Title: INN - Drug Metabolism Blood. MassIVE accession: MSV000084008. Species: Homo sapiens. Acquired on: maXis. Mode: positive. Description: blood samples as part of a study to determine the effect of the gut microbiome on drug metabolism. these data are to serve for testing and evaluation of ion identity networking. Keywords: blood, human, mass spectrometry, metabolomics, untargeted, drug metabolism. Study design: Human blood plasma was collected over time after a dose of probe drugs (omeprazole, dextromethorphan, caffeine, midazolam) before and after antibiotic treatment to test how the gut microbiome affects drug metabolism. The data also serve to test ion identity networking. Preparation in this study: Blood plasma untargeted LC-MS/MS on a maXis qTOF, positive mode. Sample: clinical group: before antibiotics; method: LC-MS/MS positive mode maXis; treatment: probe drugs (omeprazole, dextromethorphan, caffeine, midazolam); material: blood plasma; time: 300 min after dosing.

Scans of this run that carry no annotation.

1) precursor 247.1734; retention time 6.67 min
124.088  1000
125.091  110
148.089  48
165.112  48
189.114  58
203.109  35
206.143  56

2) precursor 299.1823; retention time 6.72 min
80.943  56
198.063  53
228.983  102
242.855  78
253.177  112
254.180  136
257.248  56
258.913  102
299.185  1000

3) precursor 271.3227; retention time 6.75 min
270.318  1000
271.178  119
271.324  159

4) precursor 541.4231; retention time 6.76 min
107.977  96
162.048  113
190.899  96
200.007  96
206.890  110
208.878  88
214.863  102
216.926  96
223.071  102
247.850  127
256.265  136
257.226  139
300.297  102
541.423  1000

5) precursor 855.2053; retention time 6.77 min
190.905  75
222.962  71
223.066  142
352.902  79
355.069  178
356.080  117
357.070  83
359.028  85
371.098  123
372.108  186
373.091  97
445.118  82
446.119  78
855.206  1000

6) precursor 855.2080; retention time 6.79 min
298.081  101
301.062  118
355.065  211
355.838  89
357.068  201
359.027  150
371.098  101
373.097  148
376.139  85
400.732  89
429.089  112
445.127  144
446.126  105
855.208  1000

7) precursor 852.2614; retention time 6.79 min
132.991  220
187.993  225
223.071  311
269.177  215
355.073  564
356.072  579
357.076  292
360.032  273
371.100  1000
414.313  282
445.116  282
445.213  201
519.433  230
816.197  230

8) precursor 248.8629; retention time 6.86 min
80.948  186
124.088  1000
125.092  186
148.086  201
165.117  66
189.119  87
206.141  148
207.156  55
231.145  42
247.170  46

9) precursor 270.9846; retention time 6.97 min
169.802  1000
186.221  730
212.000  784
251.974  784

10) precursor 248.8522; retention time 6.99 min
80.947  77
124.088  1000
125.092  112
148.086  47
165.114  112
166.113  38
221.923  32
247.177  70

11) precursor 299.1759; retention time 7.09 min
90.977  815
204.975  574
228.075  666
230.756  315
239.123  333
241.109  426
253.173  389
254.988  1000
256.294  463
261.112  407

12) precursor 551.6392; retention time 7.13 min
158.964  804
191.895  696
254.825  783
298.353  696
299.304  717
318.845  652
333.725  1000
383.170  739
385.003  891
386.835  674
394.919  652
436.918  957
491.376  652
549.266  935

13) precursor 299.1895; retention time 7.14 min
185.896  1000
237.163  825
253.910  450
270.269  650

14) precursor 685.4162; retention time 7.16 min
82.946  522
216.926  1000
293.096  492
298.867  866
299.111  492
359.769  522
392.978  537
420.968  627
516.952  522
526.963  507
569.357  537
683.326  836
683.409  910
683.549  582

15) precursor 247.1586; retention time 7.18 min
124.087  1000
125.090  104
148.087  60

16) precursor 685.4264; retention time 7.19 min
184.053  546
218.919  1000
219.131  546
223.874  546
233.906  591
347.851  591
349.113  712
356.093  622
394.854  530
436.213  561
637.001  622
645.040  591
683.570  576
683.783  712

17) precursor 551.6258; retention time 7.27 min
129.990  374
132.986  355
218.922  467
226.961  1000
242.843  327
268.958  383
296.902  346
298.351  336
321.859  308
392.836  318
413.257  552
485.382  318
493.041  402
548.364  355

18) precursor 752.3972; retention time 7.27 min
132.967  108
196.867  154
216.922  142
284.812  274
302.963  120
363.286  139
505.744  145
709.371  1000
710.382  340
711.373  419
711.414  256
712.378  512
713.384  123
749.543  111

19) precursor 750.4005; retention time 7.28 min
218.921  119
247.951  101
272.973  93
323.184  75
461.279  73
559.153  85
679.017  77
698.514  93
709.024  85
709.377  1000
710.383  323
711.381  539
712.379  127
713.375  81

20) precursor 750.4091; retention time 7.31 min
87.061  72
274.878  59
344.862  63
352.891  68
397.240  71
693.354  88
709.380  1000
710.382  311
711.316  70
711.381  452
712.376  207
713.381  72
748.546  90
748.621  60

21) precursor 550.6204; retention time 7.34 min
80.949  491
142.938  215
148.985  245
190.904  329
206.900  281
210.982  263
216.922  353
298.347  1000
304.184  227
304.365  234
358.765  234
370.255  215
380.862  215
546.987  222

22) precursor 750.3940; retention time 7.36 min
184.072  86
216.924  86
219.096  58
326.913  81
637.284  72
693.338  140
694.363  82
695.347  62
709.374  1000
710.315  80
710.379  281
711.373  463
712.382  329
713.397  104

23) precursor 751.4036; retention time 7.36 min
216.921  34
243.944  43
276.794  37
333.067  31
392.679  31
534.759  32
654.301  32
693.341  81
694.689  36
695.342  88
709.380  1000
710.383  253
711.380  356
712.377  163

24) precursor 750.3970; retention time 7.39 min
90.977  68
401.184  70
420.893  81
487.183  152
654.332  74
693.354  120
694.352  81
695.351  276
709.111  75
709.246  79
709.378  1000
710.381  606
711.374  726
712.373  127

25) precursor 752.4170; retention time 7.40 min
175.115  107
218.919  168
331.144  101
344.860  109
489.176  107
693.347  235
695.360  109
696.335  111
697.347  107
709.382  1000
710.380  480
711.385  672
712.383  259
750.409  142

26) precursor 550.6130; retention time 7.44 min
127.037  315
148.136  483
272.056  270
284.329  213
298.347  1000
347.150  236
410.859  315
412.710  326
464.214  438
506.140  270
510.248  270
547.274  326
548.062  247
